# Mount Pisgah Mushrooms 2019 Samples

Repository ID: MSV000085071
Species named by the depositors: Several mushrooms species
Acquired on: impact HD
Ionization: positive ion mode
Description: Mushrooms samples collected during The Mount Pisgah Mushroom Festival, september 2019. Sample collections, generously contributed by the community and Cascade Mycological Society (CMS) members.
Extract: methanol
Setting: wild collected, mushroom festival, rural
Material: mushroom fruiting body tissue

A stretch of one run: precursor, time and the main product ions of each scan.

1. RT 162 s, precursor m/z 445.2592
m/z           Intensität
---------------------------
72.0480       300
86.0661       999
116.0437      313
120.0535      405
143.0939      644
144.0409      299
162.0536      724
171.0909      532
171.1272      351
187.0871      710
201.1040      699
229.1374      606
275.1461      374
358.1738      425

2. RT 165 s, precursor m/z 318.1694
m/z           Intensität
---------------------------
86.0660       593
118.0392      32
120.0539      57
129.0772      35
132.0764      61
144.0563      88
146.0361      341
157.1114      91
159.0688      115
170.0389      68
188.0502      999
189.0536      87
203.1201      46
205.0777      84

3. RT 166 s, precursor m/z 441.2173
m/z           Intensität
---------------------------
86.0658       999
120.0536      635
129.0770      461
136.0500      477
164.0852      415
166.0635      276
186.1043      333
201.1030      560
212.1100      426
230.1214      651
264.1087      352
357.1705      997
358.1747      353
405.1924      389

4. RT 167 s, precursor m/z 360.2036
m/z           Intensität
---------------------------
70.0329       99
86.0661       472
120.0545      121
129.0768      150
138.0677      82
141.0780      276
155.0951      175
156.0792      395
166.0643      97
183.0919      198
200.1197      157
201.1040      999
215.1209      107
263.1241      162

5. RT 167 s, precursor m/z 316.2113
m/z           Intensität
---------------------------
86.0662       999
110.0430      104
120.0544      192
129.0770      137
130.0392      114
132.0755      162
146.0373      107
157.1108      860
158.0572      105
159.0680      106
163.0163      156
170.0397      90
185.1074      111
188.0506      205

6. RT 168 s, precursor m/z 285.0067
m/z           Intensität
---------------------------
65.0057       40
80.0180       14
92.0197       751
93.0233       41
108.0164      999
109.0201      52
110.0331      52
120.0288      21
120.0547      16
129.9907      102
131.9881      34
155.9881      813
156.9917      35
157.9855      23

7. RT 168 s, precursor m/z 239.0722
m/z           Intensität
---------------------------
86.0670       88
105.0430      51
110.0450      235
110.0692      65
115.0265      61
117.0327      54
119.0579      107
120.0540      94
127.0106      79
132.0537      78
151.0562      63
173.0065      48
206.0745      114
239.0726      999

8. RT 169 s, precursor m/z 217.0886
m/z           Intensität
---------------------------
83.0187       412
99.0155       76
101.0312      203
111.0165      759
112.0214      27
113.0328      200
127.0494      205
129.0286      46
137.0348      49
155.0471      999
156.0515      61
173.0590      474
174.0627      31
217.0894      68

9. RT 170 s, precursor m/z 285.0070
m/z           Intensität
---------------------------
65.0054       53
84.0500       35
86.0660       182
92.0199       777
93.0221       37
105.0420      31
108.0163      999
109.0206      48
110.0336      63
120.0546      37
129.0766      79
129.9908      115
131.9881      32
155.9880      725

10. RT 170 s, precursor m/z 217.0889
m/z           Intensität
---------------------------
79.0229       125
83.0180       337
91.0257       140
99.0153       98
105.0437      128
107.0570      190
111.0166      769
113.0315      185
117.0435      220
135.0559      459
155.0473      999
163.0547      291
173.0581      228
181.0648      131

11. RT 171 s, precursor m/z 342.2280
m/z           Intensität
---------------------------
70.0326       300
72.0484       74
86.0661       552
110.0432      35
120.0551      50
129.0764      60
183.1289      152
185.1443      186
211.1238      37
229.1375      999
230.1408      81
231.1520      60
259.0451      34
279.0875      50

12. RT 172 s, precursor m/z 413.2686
m/z           Intensität
---------------------------
70.0328       390
72.0482       287
86.0660       999
110.0437      417
120.0537      408
129.0773      659
136.0503      370
157.1109      560
159.0693      290
169.0773      279
169.1116      559
183.1288      434
185.1449      699
197.1081      315

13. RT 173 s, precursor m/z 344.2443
m/z           Intensität
---------------------------
70.0326       97
72.0479       199
86.0662       999
87.0689       71
120.0532      64
132.0770      96
183.0922      180
183.1275      76
185.1442      560
199.1602      110
213.1418      84
229.1366      112
231.1539      77
245.1695      97

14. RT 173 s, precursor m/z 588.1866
m/z           Intensität
---------------------------
86.0662       518
163.0163      695
197.1106      145
201.1044      162
205.0307      361
229.1379      245
239.0185      383
253.0339      143
257.0299      231
299.0424      184
405.0913      154
461.0800      166
503.0940      999
504.0972      304

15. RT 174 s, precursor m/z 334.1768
m/z           Intensität
---------------------------
86.0664       478
110.0436      61
120.0538      757
129.0764      59
136.0368      254
143.0939      999
148.0380      97
149.0730      57
166.0643      143
178.0525      57
204.1053      108
284.1369      107
302.1483      198
334.1761      141

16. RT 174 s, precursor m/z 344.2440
m/z           Intensität
---------------------------
70.0327       229
72.0484       173
86.0657       999
110.0434      216
120.0545      219
129.0767      142
136.0510      102
146.0932      102
173.1067      291
185.0760      137
185.1451      389
199.1603      128
209.1098      105
245.1678      102

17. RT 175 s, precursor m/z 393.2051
m/z           Intensität
---------------------------
86.0659       329
110.0434      79
120.0544      522
121.0567      72
129.0769      70
141.0783      196
155.0945      64
156.0782      374
166.0643      130
183.0922      119
185.0781      83
201.1037      999
202.1069      128
217.0779      84

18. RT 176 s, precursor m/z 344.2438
m/z           Intensität
---------------------------
72.0486       270
84.0495       24
86.0660       911
87.0694       37
110.0436      22
120.0541      29
129.0772      31
132.0761      80
146.0931      20
185.0775      42
185.1443      999
186.1472      78
213.1417      98
231.1530      161

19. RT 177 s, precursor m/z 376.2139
m/z           Intensität
---------------------------
70.0328       268
86.0658       205
120.0540      248
143.0937      78
146.0365      80
166.0655      54
169.1132      59
183.1290      242
185.0776      113
188.0498      129
211.1254      51
217.1163      110
263.1241      999
264.1277      172

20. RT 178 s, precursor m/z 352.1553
m/z           Intensität
---------------------------
86.0655       247
103.0259      72
120.0540      999
121.0575      52
129.0767      57
136.0511      83
144.0570      51
146.0360      146
157.1106      221
159.0694      67
166.0647      55
188.0503      451
189.0529      62
205.0776      65

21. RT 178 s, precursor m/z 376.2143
m/z           Intensität
---------------------------
70.0327       413
72.0483       221
86.0658       999
110.0434      207
120.0537      596
127.0067      154
136.0506      151
166.0644      222
172.0933      282
185.0780      260
185.1436      779
217.1178      314
229.1378      410
263.1235      440

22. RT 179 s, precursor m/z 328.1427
m/z           Intensität
---------------------------
86.0656       230
112.0844      96
122.9819      53
125.9999      38
133.0395      55
147.0201      365
169.1116      257
173.0351      42
185.0776      49
201.0357      281
215.1202      150
243.0489      999
244.0533      131
326.1263      203

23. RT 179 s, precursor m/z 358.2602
m/z           Intensität
---------------------------
84.0499       48
86.0658       999
87.0707       60
110.0438      57
120.0557      96
127.0086      50
129.0761      84
132.0767      44
163.0168      144
167.0059      49
185.0770      63
199.1606      394
245.1698      96
356.1346      45

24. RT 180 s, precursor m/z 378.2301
m/z           Intensität
---------------------------
70.0328       180
86.0659       274
120.0541      999
121.0581      85
166.0637      60
176.0864      176
185.0780      68
185.1434      81
217.1155      80
221.1113      69
229.1375      488
230.1400      60
233.1439      69
263.1234      231

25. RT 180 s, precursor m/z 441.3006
m/z           Intensität
---------------------------
70.0327       266
86.0664       499
116.0436      273
120.0542      334
183.1282      999
184.1303      146
185.1440      265
199.1606      320
211.1254      828
213.1415      140
215.1213      116
227.1585      179
229.1373      665
439.2448      132

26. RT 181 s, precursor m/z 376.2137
m/z           Intensität
---------------------------
70.0326       599
86.0660       343
120.0541      999
140.1196      103
169.1118      124
183.0918      80
183.1289      225
185.0777      103
217.1163      175
229.1373      929
230.1398      126
263.1240      983
264.1268      141
275.1284      81

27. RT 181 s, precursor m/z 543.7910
m/z           Intensität
---------------------------
86.0662       789
114.0285      454
120.0544      560
183.1286      470
205.0783      415
215.1202      350
227.0856      360
229.0655      809
229.1373      540
311.1700      647
312.1761      377
358.1898      372
367.1152      518
424.0950      999

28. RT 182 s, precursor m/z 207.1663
m/z           Intensität
---------------------------
70.0324       19
96.0515       20
98.0668       28
105.0398      7
110.0665      7
122.0707      73
124.0859      437
125.0895      44
137.0827      19
138.1027      307
139.1074      26
152.1211      14
164.1202      8
207.1665      999

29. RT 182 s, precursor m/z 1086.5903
m/z           Intensität
---------------------------
263.1257      57
326.1624      33
371.1110      34
457.1721      36
503.0929      48
526.2635      33
596.3763      43
597.3788      34
598.3185      31
604.1787      35
1083.5901     47
1084.5203     34
1084.5969     57
1086.5898     999

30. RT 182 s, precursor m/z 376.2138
m/z           Intensität
---------------------------
70.0324       328
72.0486       149
86.0659       582
120.0538      999
132.0556      165
140.1192      165
159.0686      160
166.0648      155
185.1437      440
187.0669      130
217.1153      132
229.1372      890
230.1409      133
263.1236      183

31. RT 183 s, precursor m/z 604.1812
m/z           Intensität
---------------------------
86.0657       853
120.0532      383
159.0682      354
163.0167      999
169.0752      487
185.0768      428
201.1039      434
205.0312      376
229.1009      327
229.1371      393
263.1250      381
284.1446      348
503.0930      750
519.0877      512

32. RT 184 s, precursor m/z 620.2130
m/z           Intensität
---------------------------
86.0656       340
153.0314      730
163.0164      408
205.0328      164
229.1370      207
381.0855      165
393.9611      179
455.9813      185
475.9905      157
477.9836      329
503.0938      737
504.0950      260
540.0035      999
558.0137      310

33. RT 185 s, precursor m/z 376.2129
m/z           Intensität
---------------------------
70.0331       141
86.0659       90
120.0537      666
121.0572      80
127.0069      98
159.0690      121
170.0384      94
185.0772      134
202.1138      103
217.1148      60
219.1315      104
229.1368      712
230.1122      529
248.1230      999

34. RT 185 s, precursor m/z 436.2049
m/z           Intensität
---------------------------
115.9904      186
120.0536      292
130.0240      452
143.0643      280
143.9874      239
159.0609      349
161.0771      369
161.9995      999
169.0826      162
186.1107      208
187.0954      254
272.1164      321
290.1288      227
361.1694      197

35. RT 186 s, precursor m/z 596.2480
m/z           Intensität
---------------------------
86.0663       394
130.0242      232
159.0618      836
163.0163      379
179.0278      230
183.1276      231
202.1073      183
208.0417      999
229.1372      182
238.0545      697
256.0663      376
274.0766      204
287.1292      333
512.2034      300

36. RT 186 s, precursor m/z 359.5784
m/z           Intensität
---------------------------
86.0655       965
125.9982      108
129.0402      104
132.0763      123
163.0165      525
167.0054      310
185.0774      364
186.0854      115
187.1239      491
199.1611      999
200.1639      178
227.1571      230
245.1692      291
252.0656      141

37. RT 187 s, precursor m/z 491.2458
m/z           Intensität
---------------------------
70.0324       123
86.0665       80
120.0537      251
129.0762      51
130.0398      41
159.0681      41
175.0656      65
190.0659      50
201.1046      52
229.1372      999
230.1395      108
235.0907      327
236.0934      47
263.0889      37

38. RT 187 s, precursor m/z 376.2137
m/z           Intensität
---------------------------
70.0326       185
86.0657       222
103.0255      62
120.0542      999
125.9986      59
127.0074      69
156.0802      97
161.0776      75
185.0791      131
186.0848      73
201.1045      198
219.1310      181
229.1369      666
230.1409      75

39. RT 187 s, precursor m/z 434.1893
m/z           Intensität
---------------------------
75.9898       96
99.0514       56
109.0734      48
115.9900      48
127.0859      152
143.9873      52
159.0611      999
160.0640      96
161.9995      225
179.0274      212
202.1070      141
233.0421      75
287.1291      207
359.1537      75

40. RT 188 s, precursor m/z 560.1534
m/z           Intensität
---------------------------
127.0068      343
163.0165      777
175.0174      203
185.0778      581
186.0843      231
205.0305      252
245.0278      556
379.0728      393
381.0881      748
407.0686      270
449.0791      245
491.0929      349
514.3271      999
515.3298      274

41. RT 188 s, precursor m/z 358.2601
m/z           Intensität
---------------------------
70.0336       76
86.0661       999
87.0680       76
110.0419      86
120.0547      182
127.0066      91
163.0161      81
185.0779      81
186.0864      77
187.1245      99
199.1615      278
243.1521      139
255.0985      97
273.1110      75

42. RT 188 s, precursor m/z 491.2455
m/z           Intensität
---------------------------
70.0326       329
86.0667       521
110.0431      234
120.0541      642
129.0773      221
136.0504      190
159.0687      222
180.0783      162
201.1057      204
229.1378      999
230.1397      220
235.0895      595
331.1401      184
450.2402      162

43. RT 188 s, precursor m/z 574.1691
m/z           Intensität
---------------------------
70.0329       249
86.0651       727
120.0546      275
129.0776      282
136.0510      274
163.0168      323
201.1051      552
229.1003      493
229.1370      741
230.1056      285
230.1402      559
263.1221      250
302.1373      999
381.0885      231

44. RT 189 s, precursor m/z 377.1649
m/z           Intensität
---------------------------
84.0138       80
109.0735      58
120.0545      34
122.0006      205
127.0859      164
130.0237      68
142.0072      64
159.0609      999
160.0646      94
161.0570      35
185.0768      38
188.0169      76
234.0253      33
248.1153      37

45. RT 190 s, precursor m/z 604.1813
m/z           Intensität
---------------------------
86.0660       621
120.0547      383
163.0163      999
183.1280      253
205.0308      372
213.1414      326
229.1000      272
229.1370      284
279.1202      375
379.0360      484
381.0871      324
491.0941      273
503.0922      564
519.0920      284

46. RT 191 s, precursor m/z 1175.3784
m/z           Intensität
---------------------------
86.0658       67
98.0676       30
503.0939      485
504.0967      138
505.0992      27
588.1855      999
589.1893      346
590.1916      78
591.1921      12

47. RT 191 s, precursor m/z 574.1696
m/z           Intensität
---------------------------
84.0500       388
152.0470      390
163.0161      886
175.0174      233
205.0300      370
245.0282      610
379.0731      491
381.0880      999
382.0921      255
407.0691      532
449.0809      307
473.0830      228
491.0929      639
574.1702      272

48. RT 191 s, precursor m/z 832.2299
m/z           Intensität
---------------------------
86.0653       304
163.0169      515
245.0295      176
341.0556      204
381.0900      179
407.0693      325
503.0945      999
504.0961      229
543.0897      175
588.1839      508
589.1877      199
729.1283      242
747.1378      892
748.1426      433

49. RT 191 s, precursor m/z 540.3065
m/z           Intensität
---------------------------
120.0540      72
127.0066      339
145.0193      77
185.0776      751
186.0844      298
229.1381      69
230.0786      96
401.2178      49
419.2307      149
420.2327      46
494.2993      51
496.3161      999
497.3191      331
498.3237      105

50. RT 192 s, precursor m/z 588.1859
m/z           Intensität
---------------------------
86.0661       221
163.0165      574
205.0307      290
239.0175      292
253.0336      93
257.0297      174
281.0310      96
299.0422      265
379.0725      87
405.0898      138
461.0808      114
485.0836      87
503.0932      999
504.0968      341

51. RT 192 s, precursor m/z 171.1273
m/z           Intensität
---------------------------
72.0121       999
73.0168       48
83.0543       131
89.0395       169
149.9899      24
171.1262      116

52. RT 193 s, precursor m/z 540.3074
m/z           Intensität
---------------------------
86.0664       81
127.0063      404
145.0192      116
185.0777      753
186.0845      368
229.1375      85
230.0785      171
263.1247      117
419.2300      214
435.2256      93
494.2988      81
496.3167      999
497.3200      394
498.3292      232

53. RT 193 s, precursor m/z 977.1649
m/z           Intensität
---------------------------
86.0651       77
203.0146      308
245.0289      114
271.0074      79
429.0518      45
431.0332      47
447.0646      44
503.0953      175
504.0981      54
557.3248      70
588.1850      424
589.1905      154
590.1911      51
977.1651      999

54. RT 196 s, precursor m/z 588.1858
m/z           Intensität
---------------------------
86.0660       74
163.0166      302
205.0304      132
239.0173      130
257.0293      73
281.0311      39
299.0418      137
405.0892      76
461.0817      71
485.0819      45
503.0935      999
504.0968      318
505.0993      61
588.1843      100

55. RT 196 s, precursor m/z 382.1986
m/z           Intensität
---------------------------
86.0662       60
104.0786      304
124.9736      77
125.9985      73
127.0068      148
151.0878      34
184.0528      999
185.0776      843
186.0836      228
187.0750      38
277.2018      74
352.6605      47
360.2015      26
380.2440      47

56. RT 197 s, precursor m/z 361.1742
m/z           Intensität
---------------------------
86.0661       31
98.9553       18
104.0789      19
125.9985      71
127.0061      159
151.0874      26
157.0442      23
171.0001      19
184.0533      71
185.0776      999
186.0839      288
187.0746      47
261.1220      24
277.2020      56

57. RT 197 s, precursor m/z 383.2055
m/z           Intensität
---------------------------
86.0656       65
104.0786      295
124.9735      59
125.9987      78
127.0065      145
152.9883      28
166.0409      30
184.0527      999
185.0775      887
186.0834      205
187.0739      49
277.2028      91
312.1085      36
352.6604      31

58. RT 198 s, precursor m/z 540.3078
m/z           Intensität
---------------------------
127.0065      311
145.0187      55
185.0776      939
186.0842      310
230.0779      87
421.2452      99
435.2246      60
437.2398      91
480.3199      50
494.2994      74
496.3161      242
497.3194      90
498.3316      999
499.3347      214

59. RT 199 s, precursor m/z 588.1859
m/z           Intensität
---------------------------
86.0661       267
163.0166      559
205.0309      239
239.0176      232
257.0300      155
271.0462      71
281.0314      78
299.0417      201
405.0892      122
461.0800      85
485.0823      64
503.0933      999
504.0969      356
588.1854      77

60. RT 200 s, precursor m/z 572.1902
m/z           Intensität
---------------------------
86.0658       164
147.0201      398
184.0529      180
189.0345      254
239.0174      210
253.0336      70
257.0291      142
299.0424      227
389.0933      122
445.0870      98
469.0864      76
487.0976      999
488.1007      329
572.1901      77
